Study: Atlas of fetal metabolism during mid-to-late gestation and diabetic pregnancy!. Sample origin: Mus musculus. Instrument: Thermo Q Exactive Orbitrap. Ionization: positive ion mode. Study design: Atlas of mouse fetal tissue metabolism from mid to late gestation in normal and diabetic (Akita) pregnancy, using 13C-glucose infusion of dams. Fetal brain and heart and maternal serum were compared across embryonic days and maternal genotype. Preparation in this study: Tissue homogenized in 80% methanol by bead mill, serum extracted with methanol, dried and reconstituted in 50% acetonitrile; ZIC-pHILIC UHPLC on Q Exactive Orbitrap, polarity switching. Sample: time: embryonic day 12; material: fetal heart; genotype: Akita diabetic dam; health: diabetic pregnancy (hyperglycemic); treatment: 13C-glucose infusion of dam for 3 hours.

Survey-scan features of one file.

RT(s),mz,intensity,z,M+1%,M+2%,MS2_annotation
109,329.3149,4.7e5,-,-,-,
109,450.1743,4.6e5,-,-,-,
109,414.3199,4.5e5,-,-,-,
109,307.2368,4.4e5,-,-,-,
109,388.2528,4.3e5,-,-,-,
109,191.1272,4.1e5,-,-,-,
109,563.6347,4.1e5,-,-,-,
109,280.2283,3.9e5,-,-,-,
109,280.2928,3.8e5,-,-,-,
109,244.1902,3.4e5,-,-,-,
109,198.1484,3.3e5,-,-,-,
109,231.1585,3.2e5,-,-,-,
109,482.3231,3.1e5,-,-,-,
109,210.1481,3.0e5,-,-,-,
109,169.1218,2.6e5,-,-,-,
112,241.1903,5.5e6,1,15,-,
112,172.1327,4.1e6,1,10,-,
112,282.2429,1.4e6,-,-,-,
112,282.3085,1.4e6,-,-,-,
112,193.1431,1.3e6,-,-,-,
112,301.2840,1.1e6,-,-,-,
112,434.1794,9.5e5,-,-,-,
112,282.1477,9.3e5,-,-,-,
112,170.1534,8.3e5,-,-,-,
112,343.2944,7.7e5,-,-,-,
112,210.1694,7.6e5,-,-,-,
112,416.3358,7.6e5,-,-,-,
112,344.2786,5.9e5,-,-,-,
112,155.1061,5.5e5,-,-,-,
112,344.2265,5.0e5,-,-,-,
112,318.3265,4.3e5,-,-,-,
112,221.1641,3.9e5,-,-,-,
112,199.1323,3.6e5,-,-,-,
112,292.2108,3.6e5,-,-,-,
112,123.0803,3.5e5,-,-,-,
112,182.1536,3.4e5,-,-,-,
112,288.3428,3.2e5,-,-,-,
112,263.1724,3.0e5,-,-,-,
112,183.1013,2.9e5,-,-,-,
112,280.1350,2.8e5,-,-,-,
112,417.1528,2.6e5,-,-,-,
114,302.1951,6.4e6,1,15,-,
114,190.1434,2.7e6,-,-,-,
114,229.1903,1.9e6,-,-,-,
114,221.1692,1.6e6,2,22,-,
114,152.1277,9.6e5,-,-,-,
114,158.1171,6.3e5,-,-,-,
114,188.1642,5.6e5,-,-,-,
114,388.3045,4.8e5,-,-,-,
114,449.1425,4.4e5,-,-,-,
114,283.1528,3.5e5,-,-,-,
114,230.1745,2.9e5,-,-,-,
117,192.1589,8.3e8,1,10,-,Triisopropanolamine; C9H21NO3 [M+H]+
117,174.1485,7.9e6,1,8,-,C9H20NO2+
117,88.0752,3.3e6,-,-,-,
117,193.1567,1.7e6,-,-,-,
117,193.1556,1.5e6,-,-,-,
117,156.1380,1.3e6,-,-,-,
117,256.1745,1.1e6,-,-,-,
117,215.1746,7.5e5,-,-,-,
117,384.2736,4.3e5,-,-,-,
117,314.2316,3.1e5,-,-,-,
117,216.1589,3.0e5,-,-,-,
120,201.1591,4.4e7,1,10,-,
120,192.1504,3.2e6,-,-,-,
120,184.1329,3.1e6,1,10,-,
120,223.1411,2.3e6,-,-,-,
120,247.1658,2.0e6,-,-,-,
120,391.2959,1.8e6,-,-,-,
120,192.1760,1.5e6,-,-,-,
120,256.1301,1.5e6,-,-,-,
120,160.1327,1.4e6,-,-,-,
120,195.1223,1.3e6,-,-,-,
120,402.2110,8.5e5,-,-,-,
120,301.1270,8.4e5,-,-,-,
120,390.2998,5.3e5,-,-,-,
120,310.2212,4.8e5,-,-,-,
120,288.2160,4.2e5,-,-,-,
120,218.1380,3.2e5,-,-,-,
120,218.1554,2.8e5,-,-,-,
120,138.1274,2.7e5,-,-,-,
123,200.1447,2.3e7,1,9,2,
123,199.1483,5.6e6,-,-,-,
123,171.1123,2.1e6,1,8,-,C8H15N2O2+
123,217.1712,1.7e6,-,-,-,
123,304.2599,1.0e6,-,-,-,
123,260.1848,5.1e5,-,-,-,
123,302.2444,3.9e5,-,-,-,
126,104.0708,1.1e6,-,-,-,
126,114.0913,6.8e5,-,-,-,
126,385.3411,3.2e5,-,-,-,
126,313.3201,3.1e5,1,23,-,
129,192.2318,8.1e5,-,-,-,
129,118.0862,7.3e5,-,-,-,
129,170.1172,5.9e5,-,-,-,
129,146.1172,3.6e5,-,-,-,C7H16NO2+
132,198.0521,7.6e6,1,4,-,
132,181.0256,4.2e6,-,-,-,
132,462.2964,8.3e5,1,24,-,
132,222.0519,5.6e5,-,-,-,
132,151.0961,2.8e5,-,-,-,
135,173.1282,2.6e5,-,-,-,
137,208.1538,1.4e6,1,11,-,
141,120.0556,5.5e5,-,-,-,
141,192.1234,3.7e5,-,-,-,
141,218.1745,3.2e5,-,-,-,
144,272.2941,3.3e5,-,-,-,
147,298.0958,8.2e5,-,-,-,
147,342.3102,3.0e5,1,20,-,
147,246.1692,2.9e5,1,17,-,
153,123.0552,5.0e6,1,6,-,C6H6N2O [M+H]+
153,202.1796,4.3e6,1,12,-,
153,130.0861,4.9e5,-,-,-,C6H12NO2+
159,153.0655,7.1e5,1,8,-,
163,244.2628,1.0e6,1,16,-,C15H34NO+
163,188.1278,6.4e5,-,-,-,
163,190.1069,2.9e5,-,-,-,C8H16NO4+
175,232.1537,3.0e6,1,13,5,C11H22NO4+
175,162.1484,2.6e5,-,-,-,
184,148.1328,3.0e5,-,-,-,
197,242.0991,1.4e6,1,10,-,pantothenic acid; C9H17NO5 [M+Na]+
203,268.1032,3.6e6,1,12,2,C10H13N5O4 [M+H]+
206,220.1173,1.2e7,1,10,1,pantothenic acid; C9H17NO5 [M+H]+
206,200.0913,5.0e5,1,11,-,C9H14NO4+
222,136.0615,6.8e6,1,6,-,
222,144.0652,3.5e5,-,-,-,
225,218.1381,7.9e5,1,22,7,
225,132.0653,6.0e5,1,8,4,C5H10NO3+
225,258.1692,5.3e5,1,16,-,
225,215.1385,3.8e5,1,11,-,
231,114.0663,2.0e6,1,5,-,C4H8N3O+
234,158.1172,9.5e5,1,8,-,C8H16NO2+
234,241.1539,7.7e5,1,13,-,C12H21N2O3+
238,166.0858,1.7e7,1,15,-,C9H12NO2+
238,120.0807,2.0e6,1,9,1,C8H10N+
238,377.1727,2.8e5,1,17,-,
238,229.1540,2.8e5,1,12,-,
244,184.1176,8.2e5,1,6,-,
247,189.0729,5.5e5,1,6,-,
250,154.1070,1.1e6,1,5,-,
254,137.0805,3.4e6,1,5,1,C5H13O4+
254,362.0847,7.4e5,1,14,4,
254,119.0703,2.7e5,1,5,-,
257,88.0761,1.8e6,1,4,-,
260,137.0455,2.7e6,1,7,-,
260,228.0972,4.2e5,1,12,3,
260,262.1640,3.8e5,1,12,-,
264,219.0968,3.6e5,1,18,21,
264,343.1884,3.0e5,1,13,-,
267,209.0914,2.3e6,1,10,-,Kynurenine; C10H12N2O3 [M+H]+
267,144.1016,1.9e6,1,7,-,C7H14NO2+
267,133.1050,1.6e6,1,6,-,
267,162.0757,5.3e5,1,17,9,
267,268.1395,5.1e5,1,12,-,
270,204.1316,4.2e5,-,-,-,
270,204.0455,3.7e5,1,14,-,
273,204.1147,6.0e5,1,11,-,
276,204.1224,8.0e7,1,12,8,C9H18NO4+
276,121.0719,2.1e6,1,11,-,
280,132.1016,2.2e7,-,-,-,
280,204.1186,1.2e6,1,24,-,
280,86.0968,7.8e5,1,5,-,
280,676.2068,6.5e5,1,49,13,
280,204.1554,6.2e5,1,11,8,
280,747.2688,3.0e5,1,58,16,
283,204.1531,5.9e5,1,11,9,
283,118.1200,4.9e5,-,-,-,
283,204.1993,4.5e5,-,-,-,
283,204.0879,4.1e5,-,-,-,
283,118.0709,4.0e5,-,-,-,
283,342.3102,3.2e5,-,-,-,
286,118.0999,7.4e5,-,-,-,
286,118.0816,4.9e5,-,-,-,
289,118.0722,8.0e5,-,-,-,
289,118.0894,5.5e5,1,10,58,
289,119.0833,3.1e5,-,-,-,
289,118.1030,2.6e5,-,-,-,
293,118.0862,7.9e7,1,0,-,
293,150.0579,1.6e7,1,7,5,Methionine; C5H11NO2S [M+H]+
293,119.0894,4.4e6,1,2,-,
293,133.0315,1.2e6,1,6,4,
296,248.1484,8.4e6,1,12,3,CAR 4:0;O; C11H21NO5 [M+H]+
296,118.1005,8.2e5,1,6,-,
296,118.0733,6.4e5,1,5,-,
296,361.1448,3.0e5,1,15,8,
299,148.0600,4.5e5,1,6,25,
302,205.0966,4.2e6,1,12,-,
302,188.0701,1.4e6,1,11,-,
305,416.1834,2.9e5,1,21,-,
311,405.1407,9.4e5,1,17,3,
311,350.1019,8.7e5,1,12,4,
311,332.1456,8.6e5,1,12,-,
311,139.0498,7.8e5,1,8,-,
311,434.1204,6.1e5,1,13,5,
311,157.0603,3.0e5,-,-,-,
314,201.0517,8.8e6,1,6,1,
314,138.0546,1.2e6,1,7,5,C7H8NO2+
314,223.0334,1.1e6,1,7,-,
314,423.0776,9.9e5,1,9,3,
314,401.0958,9.4e5,1,10,4,
314,218.0781,5.2e5,1,7,-,
314,315.1572,4.2e5,1,12,5,
314,838.2008,3.4e5,1,44,14,
317,134.1172,6.7e6,1,6,-,Diisopropanolamine; C6H15NO2 [M+H]+
317,304.1144,9.9e5,1,11,-,
317,816.2189,4.7e5,1,46,13,
320,444.1361,3.5e5,1,18,6,
324,318.1301,2.2e6,1,10,2,
324,148.0964,7.0e5,1,7,-,
327,244.0921,1.7e6,1,10,-,
327,616.1745,9.8e5,1,41,10,
327,72.0813,6.8e5,-,-,-,
327,112.0506,5.4e5,-,-,-,
327,212.0903,3.9e5,-,-,-,
330,104.0707,1.5e6,-,-,-,
330,378.1315,1.1e6,1,18,5,
330,329.1727,5.3e5,1,14,4,
333,733.2529,5.7e5,1,49,12,
333,173.0916,3.3e5,1,8,-,
336,130.0860,1.0e6,1,8,-,C6H12NO2+
339,170.0919,2.5e6,1,7,-,C7H12N3O2+
339,152.0562,6.2e5,1,7,-,
346,116.0705,9.3e7,1,12,-,
349,116.0656,1.1e6,-,-,-,
349,116.0642,4.4e5,1,7,-,
349,116.0621,3.1e5,1,10,-,
352,116.0563,1.8e6,1,7,-,
352,116.0838,1.7e6,1,7,-,
352,116.0372,1.1e6,1,6,-,
352,116.0747,1.0e6,-,-,-,
352,116.0733,7.9e5,-,-,-,
352,116.1046,6.8e5,-,-,-,
352,116.1028,6.6e5,-,-,-,
352,133.0604,5.1e5,1,5,-,
352,116.0874,4.5e5,-,-,-,
352,160.0964,3.6e5,1,8,-,
355,231.1331,2.9e6,1,12,3,C10H19N2O4+
355,327.1570,2.6e6,-,-,-,
355,118.0770,2.3e6,1,2,5,
355,116.0665,1.5e6,1,6,-,
355,70.0657,1.1e6,1,7,-,
355,234.0762,1.1e6,1,9,-,
355,731.2373,1.0e6,1,44,-,
355,160.1322,6.7e5,-,-,-,
355,117.0676,6.6e5,-,-,-,
355,138.0521,6.2e5,-,-,-,
355,116.0523,4.1e5,1,16,-,
355,116.0629,2.6e5,1,12,-,
355,189.1227,2.6e5,1,8,-,
358,117.0738,1.2e7,1,7,3,
358,116.0569,1.9e6,1,7,-,
358,116.0852,1.3e6,1,9,-,
358,163.1150,5.9e5,-,-,-,
358,250.0500,3.2e5,1,10,8,
358,136.0753,2.6e5,-,-,-,
362,182.0806,3.2e6,1,9,-,Tyrosine; C9H11NO3 [M+H]+
362,116.0373,1.1e6,-,-,-,
362,122.0808,4.7e5,-,-,-,
362,229.1539,2.9e5,1,12,-,
365,161.1360,1.5e6,-,-,-,
365,116.0583,1.0e6,1,12,-,
365,328.1606,3.4e5,1,20,-,
368,162.1064,9.1e5,-,-,-,
368,166.0526,7.2e5,1,7,-,
368,146.0807,6.3e5,1,7,-,
368,162.0565,5.7e5,-,-,-,
368,143.0811,2.8e5,-,-,-,
371,116.0755,6.4e5,1,14,-,
371,130.1587,2.7e5,-,-,-,
371,117.0682,2.5e5,-,-,-,
374,122.0810,2.7e6,1,4,-,
374,162.0905,1.0e6,1,11,-,
374,162.1175,1.0e6,1,10,88,
374,162.0577,6.9e5,-,-,-,
374,162.0829,4.9e5,-,-,-,
374,197.0889,3.5e5,-,-,-,
374,160.1271,3.1e5,-,-,-,
378,162.1119,1.7e8,1,8,1,C7H16NO3+
378,160.1328,5.4e7,1,8,3,
378,163.1091,6.1e5,-,-,-,
378,333.1675,5.7e5,1,12,-,
381,175.1072,3.8e6,1,9,-,
381,146.1171,2.9e6,1,7,-,C7H16NO2+
381,162.1672,6.7e5,1,8,-,
381,160.1552,4.1e5,1,9,16,
381,162.0552,4.1e5,-,-,-,
381,162.1261,4.0e5,1,15,-,
381,160.1124,3.1e5,1,13,-,
381,162.1007,2.7e5,-,-,-,
387,104.0707,2.8e6,1,4,-,
387,247.0568,7.5e5,1,9,-,
387,315.1571,3.9e5,1,12,-,
394,284.1330,9.5e5,1,12,10,
394,180.0861,8.2e5,1,14,9,
394,198.0967,6.7e5,1,18,11,
394,168.0762,6.1e5,1,9,-,
394,194.0841,5.8e5,1,10,-,
394,203.0520,5.0e5,1,18,10,
394,239.1381,4.9e5,-,-,-,C12H19N2O3+
394,713.0644,4.1e5,-,-,-,
394,711.0672,3.4e5,-,-,-,
394,715.0614,3.2e5,-,-,-,
394,220.0808,2.6e5,-,-,-,
397,212.0944,3.0e7,1,8,5,C7H18NO4S+
397,282.1173,2.3e6,1,29,19,
397,288.1374,1.2e6,1,4,-,
397,183.0859,1.2e6,1,19,10,
397,189.1059,3.5e5,-,-,-,
397,285.1274,3.3e5,1,27,-,
397,200.1124,3.3e5,1,14,-,
400,252.1069,8.9e5,-,-,-,
400,255.1169,3.8e5,1,29,28,
400,349.1163,3.7e5,1,27,-,
400,253.1103,3.1e5,-,-,-,
403,205.0678,1.6e6,1,15,9,
403,304.0991,6.6e5,1,29,18,
403,211.0879,4.3e5,-,-,-,
403,229.1176,3.3e5,1,14,15,
403,310.1193,3.1e5,-,-,-,
403,274.0887,3.0e5,-,-,-,
410,120.0654,2.2e7,1,0,1,C4H10NO3+
410,233.0624,1.3e6,1,14,5,
410,102.0551,1.3e6,1,4,-,
410,121.0687,9.6e5,1,13,-,
410,331.1520,5.4e5,1,12,6,
410,191.1021,5.1e5,1,8,-,
410,74.0605,4.2e5,-,-,-,
410,176.0913,2.9e5,1,7,-,
410,276.1904,2.9e5,1,13,-,
413,228.1070,5.4e5,1,16,-,
413,263.0728,4.5e5,1,10,-,
413,290.1336,2.8e5,1,20,-,
413,735.2324,2.6e5,1,40,9,
416,245.0795,6.5e5,-,-,-,
422,132.0653,5.2e6,1,6,-,
422,309.1279,5.2e5,-,-,-,
422,315.1479,2.8e5,-,-,-,
425,167.0480,7.5e5,-,-,-,
425,258.2181,4.1e5,-,-,-,
425,626.0789,3.3e5,-,-,-,
425,258.1313,3.0e5,-,-,-,
425,362.0823,3.0e5,-,-,-,
428,258.1091,1.8e8,1,9,1,C8H21NO6P+
428,126.0218,4.6e7,1,2,5,
428,251.0359,9.4e6,1,4,8,
428,93.0653,4.2e6,-,-,-,
428,143.0481,3.9e6,1,2,5,
428,108.0114,1.7e6,-,-,-,
428,376.0498,1.4e6,-,-,-,
428,259.1070,6.0e5,-,-,-,
428,284.1054,4.9e5,-,-,-,
428,501.0640,4.7e5,-,-,-,
428,124.9988,4.0e5,-,-,-,
428,148.0034,3.9e5,-,-,-,
428,127.0211,3.3e5,-,-,-,
428,262.1023,2.6e5,-,-,-,
431,156.0763,1.3e6,-,-,-,C6H9N3O2 [M+H]+
431,132.0940,1.2e6,-,-,-,
431,258.1553,1.2e6,1,8,-,
431,258.0669,9.1e5,-,-,-,
431,465.0971,5.6e5,1,15,-,
431,126.0073,3.7e5,-,-,-,
434,90.0552,1.6e7,1,12,7,
434,215.0689,4.3e6,1,12,7,
434,218.0790,1.1e6,-,-,-,
434,132.0354,8.7e5,-,-,-,
434,257.9971,4.5e5,-,-,-,
434,126.0374,4.2e5,-,-,-,
434,132.0891,3.7e5,-,-,-,
437,132.0723,1.8e6,-,-,-,
437,132.1164,1.3e6,-,-,-,
437,389.1779,8.5e5,1,13,-,
437,132.0556,6.7e5,-,-,-,
437,106.0863,5.4e5,-,-,-,
437,258.0602,4.6e5,-,-,-,
440,132.0764,2.9e8,1,0,-,C4H10N3O2+
440,133.0797,1.4e7,1,2,1,
440,148.0792,8.1e6,-,-,-,
440,263.1451,1.1e6,1,11,-,C8H19N6O4+
440,235.0408,6.5e5,-,-,-,
440,147.0696,4.5e5,-,-,-,
440,147.0548,3.6e5,-,-,-,
444,133.0735,3.3e6,1,5,-,
444,132.0805,1.9e6,-,-,-,
444,132.0617,1.1e6,-,-,-,
444,132.0697,6.5e5,-,-,-,
444,147.0950,6.3e5,-,-,-,
444,132.0846,6.2e5,-,-,-,
444,343.1630,4.9e5,1,14,-,
444,132.0860,4.3e5,-,-,-,
444,114.0661,3.9e5,-,-,-,
447,130.0497,9.8e6,1,15,20,
447,149.0827,7.5e6,1,19,5,
447,110.0271,5.6e6,1,3,4,
447,664.1139,2.7e6,1,25,8,
447,348.0689,2.5e6,1,12,4,C10H15N5O7P+
447,332.5604,1.3e6,2,29,-,
447,132.1173,1.2e6,-,-,-,
447,132.0368,1.0e6,-,-,-,
447,132.0972,8.5e5,-,-,-,
